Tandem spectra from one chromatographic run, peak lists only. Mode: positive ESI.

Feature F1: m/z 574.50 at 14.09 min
355.2620;559
357.2787;486
373.2798;518
470.2635;660
483.1171;999
555.2841;484
557.2859;390
559.2864;392
568.2587;603
572.1943;406

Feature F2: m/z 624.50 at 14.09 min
299.1378;383
355.0712;598
601.2632;999
602.2642;474
605.2744;324
607.2864;244
610.1789;765
611.1791;413
612.1848;450
613.3069;327

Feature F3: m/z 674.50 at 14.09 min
429.0835;275
464.2823;406
482.2986;898
500.2951;351
653.3509;329
658.3480;357
660.4017;341
671.2106;999
672.2182;578
672.4375;294

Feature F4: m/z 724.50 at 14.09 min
499.1133;572
701.3868;295
703.2061;999
705.2023;296
711.4361;511
712.4378;310
714.2882;371
715.3156;527
721.3607;529
722.3225;282

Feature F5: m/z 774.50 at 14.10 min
159.0948;582
184.0746;840
752.2547;773
758.2263;999
758.5675;898
759.2215;711
760.2318;558
762.9288;776
764.4233;577
765.3815;799

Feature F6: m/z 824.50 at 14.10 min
120.0789;827
129.1007;530
159.0898;879
740.3051;598
791.4919;540
796.4169;559
809.3895;999
811.4081;519
814.4427;591
817.3396;579

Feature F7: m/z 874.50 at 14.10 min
120.0805;869
416.2124;708
702.3339;875
853.4409;999
854.4240;952
855.1689;778
855.5623;673
857.8764;813
860.6542;690
863.9736;816

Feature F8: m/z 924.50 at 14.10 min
120.0800;747
416.2136;730
908.1169;727
910.6522;770
910.8324;660
912.0460;999
914.4807;945
914.8121;663
916.3408;690
921.5074;839

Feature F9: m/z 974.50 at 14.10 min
120.0801;410
416.2123;999
944.4679;509
953.2559;346
958.9865;348
969.5613;435
971.2319;376
971.9637;385
972.1487;652
972.7360;402

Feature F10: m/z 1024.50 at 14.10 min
416.2137;999
702.3403;455
1004.9510;481
1005.3400;534
1006.1630;494
1008.6136;576
1009.6683;910
1009.8710;565
1013.0313;455
1020.2953;497

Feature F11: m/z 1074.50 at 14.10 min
416.2130;999
657.2278;608
702.3266;631
1051.4075;614
1051.5272;547
1052.3679;626
1054.3113;520
1057.0564;599
1062.5760;665
1072.4706;668

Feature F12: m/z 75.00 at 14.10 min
51.0231;48
53.0011;206
53.0414;49
54.0027;50
58.0644;95
59.0484;999
60.0796;44
61.0373;88
69.0444;85
70.0608;113

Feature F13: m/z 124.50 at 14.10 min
58.0645;805
59.0481;402
59.0725;161
65.0369;175
73.0630;142
91.0530;128
114.0894;212
118.0853;999
121.0298;239
122.0888;140

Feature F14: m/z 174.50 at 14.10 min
84.9589;111
102.0916;155
135.0455;199
149.0246;400
157.0909;146
158.1028;130
158.1530;999
159.1557;110
162.1127;171
170.1002;161

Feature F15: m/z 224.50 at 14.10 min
77.0381;448
93.0699;362
95.0842;370
140.9989;519
149.0236;999
158.0266;463
159.0653;557
195.1022;373
205.1581;870
219.0489;381

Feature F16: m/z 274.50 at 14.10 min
57.0711;43
121.0299;40
149.0243;999
150.0288;116
201.0474;55
205.0876;62
254.2121;80
255.2131;36
256.2680;89
256.3009;38

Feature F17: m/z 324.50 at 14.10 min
85.0275;538
129.0197;922
162.0556;612
185.0807;999
197.9289;695
259.1549;591
305.1630;747
310.1729;688
315.1631;624
318.2991;766

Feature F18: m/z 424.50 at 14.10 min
207.0349;143
221.0849;148
339.2670;177
355.2623;409
371.2585;148
373.2753;202
414.3007;999
415.1997;158
415.3030;353
416.3182;220

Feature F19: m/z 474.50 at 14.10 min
147.0655;425
341.0158;999
343.0172;360
429.0885;486
445.1163;690
446.1200;345
453.2494;799
454.2839;355
464.2815;365
470.2684;475

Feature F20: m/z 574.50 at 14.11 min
355.2632;652
369.2944;721
373.2800;779
470.2638;999
483.1201;762
555.3086;898
565.3048;822
567.3095;669
569.2842;739
572.2098;860

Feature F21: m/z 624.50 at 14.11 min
299.1350;589
355.0697;394
356.0685;233
601.2653;999
602.2674;395
605.2731;289
607.2868;221
610.1810;796
611.1873;351
612.1786;402

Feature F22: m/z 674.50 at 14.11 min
429.0889;258
464.2791;253
482.2936;500
500.3042;311
651.3495;250
653.3417;272
655.2374;233
657.2369;425
671.2073;999
672.2089;465

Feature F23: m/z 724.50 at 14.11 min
499.1173;599
703.2026;999
704.2175;360
711.4252;710
714.2969;390
715.2935;392
716.3118;376
717.3701;328
719.2911;307
721.3794;469

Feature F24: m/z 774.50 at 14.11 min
751.3406;555
755.4033;461
758.2361;753
758.5633;615
759.5739;502
760.0304;459
760.2257;669
765.3785;999
766.3885;435
768.4278;579

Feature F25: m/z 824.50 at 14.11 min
120.0807;525
159.0895;524
802.3909;610
803.2969;551
809.3926;999
814.4866;554
816.4717;525
816.7259;601
817.0674;492
819.6897;600

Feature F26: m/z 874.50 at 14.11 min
120.0797;840
129.1013;549
159.0891;538
416.2119;536
852.4365;679
853.4327;999
854.4232;718
855.1592;532
859.4603;571
865.5662;535

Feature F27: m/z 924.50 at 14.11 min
120.0799;999
416.2107;770
910.8214;796
911.9738;734
912.1553;735
915.9577;767
917.3989;919
919.2827;677
919.9269;952
922.5645;755

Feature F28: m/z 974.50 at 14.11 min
120.0802;597
416.2149;999
955.4168;495
958.5365;499
966.1337;521
968.9924;499
969.6276;500
972.0919;809
972.3920;534
974.4914;568

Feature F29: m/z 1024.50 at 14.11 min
416.2118;999
1006.9127;512
1008.0324;513
1008.1653;701
1009.1571;722
1009.7380;681
1012.5654;586
1015.1437;565
1019.6742;525
1020.0989;505

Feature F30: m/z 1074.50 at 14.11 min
416.2137;999
702.3246;521
1051.4988;820
1052.4185;578
1052.9823;940
1054.4114;676
1057.6381;627
1059.5757;712
1070.0457;679
1070.5527;532

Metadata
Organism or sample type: Homo sapiens
Mass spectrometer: TripleTOF 5600+
Run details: clinical group: NASH without carcinoma; method: SWATH positive mode; material: serum
Study: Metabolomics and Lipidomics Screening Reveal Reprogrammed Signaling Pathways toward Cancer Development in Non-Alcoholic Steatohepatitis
